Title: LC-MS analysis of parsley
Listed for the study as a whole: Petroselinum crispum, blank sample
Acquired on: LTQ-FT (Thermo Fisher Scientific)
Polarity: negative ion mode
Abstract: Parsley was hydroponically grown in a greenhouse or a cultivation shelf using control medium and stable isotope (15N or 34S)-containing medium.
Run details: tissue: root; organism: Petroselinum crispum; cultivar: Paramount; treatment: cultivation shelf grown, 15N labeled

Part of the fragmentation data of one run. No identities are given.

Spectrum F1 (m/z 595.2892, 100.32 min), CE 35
315.1520:100 241.0399:63 577.3651:52 279.2803:40 541.5177:26 223.0536:24 531.1064:17 333.0709:16 559.3598:14 433.2226:12 550.4633:10 532.9567:9 579.7145:8 551.5720:7 441.2742:7 503.4227:6 578.4999:6 419.3593:5 210.0731:5 246.9225:4 558.6705:4 365.4261:4 340.0272:3 345.3655:3 538.9277:3

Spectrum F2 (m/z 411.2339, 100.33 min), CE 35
339.4087:100 393.3781:62 367.3061:59 357.4033:48 391.4264:22 366.3057:16 349.3605:15 395.1336:14 263.0594:10 341.4198:9 171.1664:6 351.3660:5 226.1978:5 235.1778:5 365.2025:5 409.1504:5 337.3784:4 259.1681:4 200.9114:4 251.1802:3 347.3149:3

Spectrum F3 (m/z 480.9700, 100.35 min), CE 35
281.1090:100 331.0543:93 434.4865:78 219.0364:60 168.9954:55 462.3161:46 463.4498:40 449.3992:35 436.9448:25 435.5033:22 464.6585:15 269.2109:8 444.4883:7 422.6511:6 306.1492:5 433.2075:5 393.4779:4 381.3594:4 231.1631:4 228.9312:4 327.3541:4 318.1741:4 311.0414:4 353.2946:4 331.8950:3 466.4021:3 267.1377:3 474.8723:3

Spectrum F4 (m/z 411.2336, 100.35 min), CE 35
339.3962:100 393.2631:61 392.4295:57 367.2173:50 357.3993:45 391.2675:39 365.1432:28 395.2154:21 390.4088:14 245.0467:13 349.3826:11 281.3445:10 396.2087:9 295.2748:8 321.3718:8 341.0952:5 342.8358:4 169.0381:4 323.1817:3 363.4486:3

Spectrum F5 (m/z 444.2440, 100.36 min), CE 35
369.4323:100 387.3595:35 399.4109:27 388.3898:25 425.4707:17 408.3486:14 400.4347:10 398.1755:9 308.3539:9 401.3423:5 150.9997:4 439.4367:4 415.1304:4 429.2126:4 233.0392:4 317.2408:4 358.2233:3 389.7370:3 437.3521:3

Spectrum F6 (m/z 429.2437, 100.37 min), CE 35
341.3755:100 339.3528:77 411.4700:48 385.0888:37 367.3873:22 414.2654:15 383.3209:14 393.2782:12 325.3216:11 311.3311:10 343.1022:10 279.3063:9 397.3711:9 359.3887:8 373.1218:7 281.3108:6 301.3634:6 413.2986:6 337.3869:5 275.3259:4 283.3546:4 189.9991:4 425.2311:4 329.8925:4 346.0262:3 161.8744:3 261.2779:3 144.9857:3

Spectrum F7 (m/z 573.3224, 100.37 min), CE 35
519.4693:100 555.1193:8 529.4709:4

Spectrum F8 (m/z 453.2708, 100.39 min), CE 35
407.3316:100 435.0067:5

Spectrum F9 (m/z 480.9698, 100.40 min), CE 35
281.0731:100 331.1221:90 168.9831:49 463.4481:30 219.1648:28 434.4082:18 449.4187:16 435.3937:13 437.2683:13 462.3635:11 453.1518:5 419.4864:5 351.4099:5 420.1302:5 464.5318:5 465.3362:4 231.0453:4 451.4370:4 433.2769:4 445.4297:4 448.6714:4 400.1347:3 255.1624:3 268.9860:3 397.0565:3

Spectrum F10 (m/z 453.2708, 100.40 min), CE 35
408.4138:100 435.4196:6 436.2179:4

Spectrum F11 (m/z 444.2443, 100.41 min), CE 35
387.4274:100 388.3934:75 370.3972:69 425.3532:61 399.4279:42 401.2500:39 398.1936:37 351.2908:24 390.3682:21 296.0689:21 372.1461:20 400.3245:19 412.8697:18 361.2379:16 345.9904:15 356.3207:12 219.2009:11 430.7149:11 354.2062:11 415.4678:11 352.7273:11 407.7938:11 429.1363:11 245.2549:10 355.4369:10 272.0555:10 316.2406:10 381.2439:9

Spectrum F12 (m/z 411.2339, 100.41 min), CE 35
339.2557:100 393.3991:65 367.3193:63 357.2191:29 281.0946:26 395.1654:20 365.3722:16 323.3887:16 383.1341:9 253.2430:8 240.9026:7 327.3753:7 351.1521:6 351.7650:6 343.2692:6 348.0471:4 265.2054:4 368.7026:3 404.0154:3 331.3595:3

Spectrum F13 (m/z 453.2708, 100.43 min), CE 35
407.3295:100 435.0793:5

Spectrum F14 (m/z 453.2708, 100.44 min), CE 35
408.3739:100 407.4648:33 436.0551:6 435.1576:3

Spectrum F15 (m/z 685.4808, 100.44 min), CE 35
279.3187:100 423.4278:12 649.3941:3

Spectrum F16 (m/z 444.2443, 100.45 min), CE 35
399.4118:100 426.3526:95 370.7914:90 369.7628:72 408.4151:66 389.8385:60 425.3426:56 379.8532:50 296.0305:45 278.3355:41 353.4069:39 185.0831:37 398.1054:33 400.2789:32 261.1125:29 413.3306:28 386.9560:27 437.3579:25 371.6855:23 373.0506:23 427.3380:22 375.1230:20 254.2595:19 267.7098:18 277.2102:18 134.9970:18 249.0723:18 307.1350:17

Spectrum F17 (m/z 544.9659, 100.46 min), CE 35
482.1801:100 481.5492:26 501.3171:17 500.1179:17 502.3969:13 527.4009:11 491.4764:7 499.5146:6 528.5632:5 518.1689:4 529.2274:4

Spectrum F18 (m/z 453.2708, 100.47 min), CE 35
407.3580:100 435.1169:4

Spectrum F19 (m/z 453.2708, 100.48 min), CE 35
408.4640:100 407.4732:45

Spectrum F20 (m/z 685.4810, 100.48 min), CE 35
279.3319:100 255.3033:28 423.3901:15 649.3762:6 625.2794:4 668.4731:4

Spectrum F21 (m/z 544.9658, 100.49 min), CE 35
482.0322:100 527.4003:26 481.1284:17 500.2742:14 501.2465:12 502.1540:6 491.3652:4 536.6776:4 473.2938:3

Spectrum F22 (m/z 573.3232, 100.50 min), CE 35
519.4578:100 529.5803:14 427.4746:10 528.9429:5 555.5302:5

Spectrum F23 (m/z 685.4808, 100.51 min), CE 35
279.3299:100 423.2919:11 667.1933:6 649.2714:5

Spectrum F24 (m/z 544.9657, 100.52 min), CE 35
482.0947:100 500.4127:9 480.9260:7 502.2865:5 491.2249:5 527.5214:5 501.3078:4

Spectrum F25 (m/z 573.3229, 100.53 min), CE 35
519.4781:100 529.3572:15 555.2208:6 527.3466:4 427.4291:4 517.1053:4

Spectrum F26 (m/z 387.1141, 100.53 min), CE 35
371.3722:100 341.1254:49 369.2333:32 307.2169:11 359.2315:6 315.3217:5 351.3233:4 342.1470:3 343.2206:3

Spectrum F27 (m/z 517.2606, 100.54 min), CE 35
463.3716:100 499.5513:49 501.5187:22 473.3525:11 497.2125:8 474.3594:7 481.4545:7 475.4927:7 498.9073:6 456.9296:5 471.3462:5 459.5418:5 390.8392:4 343.3411:4 433.5097:4 309.3480:3 461.3211:3 502.4034:3 447.3778:3

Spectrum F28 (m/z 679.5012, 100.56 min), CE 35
271.2678:100 660.9512:32 635.3168:27 633.2344:18 651.3112:13 607.0345:12 533.5676:12 661.7081:11 591.3721:10 415.3127:9 643.6329:9 225.2495:9 465.3642:8 625.4715:8 617.5366:7 366.0980:7 595.8228:6 584.3157:6 499.1259:6 385.7814:6 549.3416:6 579.6581:6 599.6387:5 519.4116:5 573.3416:5 589.7834:5 208.8029:5 616.8104:4

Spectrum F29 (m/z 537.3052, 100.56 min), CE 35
519.4371:100 521.4280:76 492.7418:46 495.2992:18 365.3065:17 327.3739:15 493.6714:14 475.6691:12 522.5638:12 473.4664:11 491.0322:10 502.7762:10 500.8335:9 421.0162:9 499.0522:8 419.7035:8 449.5425:8 463.2497:8 391.3638:7 369.1925:6 517.3414:6 457.3622:5 267.1587:5 465.3430:5 280.9107:5 221.2023:4 425.7228:4 409.4368:4

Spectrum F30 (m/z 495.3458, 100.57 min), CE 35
431.0205:100 479.2104:15 477.3056:15 478.2212:7 459.2340:5 451.3087:4 480.1613:4 463.3983:3

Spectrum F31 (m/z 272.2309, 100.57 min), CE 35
226.2530:100 225.2387:44 254.2778:4

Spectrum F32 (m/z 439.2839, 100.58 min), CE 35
423.2666:100 397.2804:97 395.0479:58 404.3338:28 353.4369:21 399.0366:18 412.4542:17 347.3559:16 381.2418:15 396.0699:15 385.3895:12 377.1581:12 405.2207:12 369.3252:11 383.7227:11 273.2640:10 361.9713:10 313.3849:10 173.0187:9 389.4674:9 333.3041:9 413.5072:8 176.1841:8 363.2266:8 368.2262:8 379.4057:8 295.2764:7 337.3151:7

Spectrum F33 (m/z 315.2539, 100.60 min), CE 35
297.2827:100 271.0952:7 287.2321:4 281.2108:3

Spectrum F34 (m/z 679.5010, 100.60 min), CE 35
271.3401:100 635.4603:33 643.2553:16 661.5903:13 633.2933:6 619.6213:5 616.8203:5 581.5134:5 643.9163:4 225.2103:4 636.5733:4 617.5798:3 505.3782:3

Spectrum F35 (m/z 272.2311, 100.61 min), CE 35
226.2105:100 225.2653:39 254.2700:4

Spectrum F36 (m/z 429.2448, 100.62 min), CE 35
341.3608:100 339.3011:95 411.3768:93 383.0287:91 385.2269:78 357.2426:52 397.2855:51 401.4126:47 393.1105:41 410.6861:39 373.3109:35 367.4140:34 355.3729:33 388.4066:33 263.3224:22 408.9692:20 247.0630:19 343.2052:19 179.1542:19 414.4559:17 259.1223:15 299.3046:15 325.3535:14 381.4341:10 275.0439:10 391.3647:10 277.1861:10 386.0410:9

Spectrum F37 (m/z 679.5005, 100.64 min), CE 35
271.3130:100 635.4199:31 661.4882:28 617.6795:16 397.0885:16 616.9446:14 633.4484:13 662.5039:9 551.1161:7 643.6392:7 387.3608:7 225.2516:7 659.0093:6 619.3942:5 601.5196:5 550.2608:5 642.7562:5 263.0243:4 415.3812:4 469.3211:4 567.5795:4 247.2805:4 611.6614:4 427.2253:3 495.1603:3 511.1191:3 425.4504:3 573.2505:3

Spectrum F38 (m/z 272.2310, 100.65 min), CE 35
226.2296:100 225.1989:30

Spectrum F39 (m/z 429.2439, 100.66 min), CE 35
341.3643:100 411.3150:87 410.4875:36 413.2342:17 357.1667:16 408.9834:14 385.0188:13 397.0651:11 301.3058:11 382.7631:10 398.2049:9 359.3214:8 155.1128:8 231.1525:8 375.2186:8 412.2919:8 143.0402:7 399.3236:7 323.1012:7 303.0599:6 179.0104:6 383.4418:5 365.0667:4 263.2222:4 256.0346:4 237.2180:4 327.7332:4 171.0450:4

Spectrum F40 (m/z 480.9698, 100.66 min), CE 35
281.1214:100 331.0296:51 168.9752:35 435.3831:24 219.0532:18 282.1612:15 463.2762:13 437.3598:8 449.4789:6 464.4247:6 450.5136:6 332.1049:5 231.0444:5

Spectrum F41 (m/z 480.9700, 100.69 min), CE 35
280.9951:100 331.1051:54 168.9900:50 218.9777:24 435.4231:23 463.4247:13 299.2788:9 282.0276:8 332.0183:7 231.0442:6 437.1798:6 450.4295:3 438.3150:3 449.5180:3

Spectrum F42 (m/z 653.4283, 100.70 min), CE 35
637.5439:100 597.5187:99 599.4271:87 607.4804:83 635.5678:66 399.0056:37 638.4927:30 387.3026:28 609.3105:25 595.1978:24 573.8018:19 571.4380:15 523.5325:15 389.2667:14 610.0041:14 401.3821:13 616.8920:13 369.3168:12 622.8987:10 634.5679:10 585.3712:9 427.0363:9 551.4627:8 591.5911:8 589.1555:8 388.1601:8 503.5432:7 246.2079:7

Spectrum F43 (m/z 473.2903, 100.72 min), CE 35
441.3864:100 174.9918:26 373.3604:19 429.5035:11 159.9948:7

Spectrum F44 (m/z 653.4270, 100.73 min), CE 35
599.3802:100 597.4114:91 609.4850:82 607.2977:74 637.3988:30 634.8041:27 635.4494:27 623.4980:26 569.2822:24 617.5888:23 595.5690:16 471.2048:15 397.4901:14 537.3425:14 399.2277:13 523.6021:13 388.2812:11 507.3819:10 443.2764:10 493.5897:8 533.5051:8 473.4680:8 411.2455:7 531.5577:7 555.2486:7 319.3744:6 445.3852:6 632.3458:6

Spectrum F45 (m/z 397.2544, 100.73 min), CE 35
343.3818:100 379.2392:66 353.1947:57 377.3294:34 325.3875:26 351.3940:20 361.1708:13 355.3862:12 335.3328:9 359.2663:9 323.6576:8 309.2542:7 253.2418:7 329.1346:6 232.0851:5 337.1530:5 359.9021:5 310.9402:4 266.1838:4 195.1096:4 291.2213:3

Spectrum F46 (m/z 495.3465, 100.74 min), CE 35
480.3765:100 431.0424:60 477.4806:14 451.2267:10 481.3943:9 479.2027:8 449.4751:4 407.4850:4 476.4865:3

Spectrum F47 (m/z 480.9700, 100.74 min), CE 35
281.0638:100 331.0272:71 169.0356:46 435.3288:43 219.0227:27 463.4671:24 299.2664:13 332.1810:12 449.3728:9 282.0898:8 437.5182:7 231.1120:5 450.4863:5 423.4614:4 340.9988:3

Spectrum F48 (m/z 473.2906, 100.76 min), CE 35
441.3417:100 175.0456:31 373.3752:20 429.4457:13 159.9205:6

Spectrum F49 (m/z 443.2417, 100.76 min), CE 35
407.3874:100 387.4358:67 425.2005:64 389.4007:41 399.0780:33 424.1706:24 353.4373:22 383.1931:21 369.4569:18 346.3920:15 355.3179:13 357.2321:13 397.4055:12 337.2844:9 341.3151:8 399.8348:8 330.9611:7 293.1862:7 415.7908:6 237.0737:6 385.4615:6 414.7630:5 210.8945:5 327.0336:5 315.1972:5 380.3375:5 384.3949:5 406.3633:5

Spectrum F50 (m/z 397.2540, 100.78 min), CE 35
379.2956:100 325.3694:73 353.2465:55 360.9711:33 378.3182:25 377.4552:15 309.3488:12 354.1715:12 350.8754:12 334.7702:8 267.1340:7 250.9715:6 359.2577:6 299.2232:5 380.3082:5 311.0062:5 337.1949:5 197.0347:4 355.1133:4 228.0349:4 367.3866:4 327.3001:4 150.9429:4 362.9519:4 341.1787:3 315.8813:3

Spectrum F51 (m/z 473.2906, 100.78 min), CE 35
441.4112:100 442.3936:37 174.9813:32 373.3691:16 429.4568:15 159.9829:9 374.4170:6 430.4169:5 176.0535:3
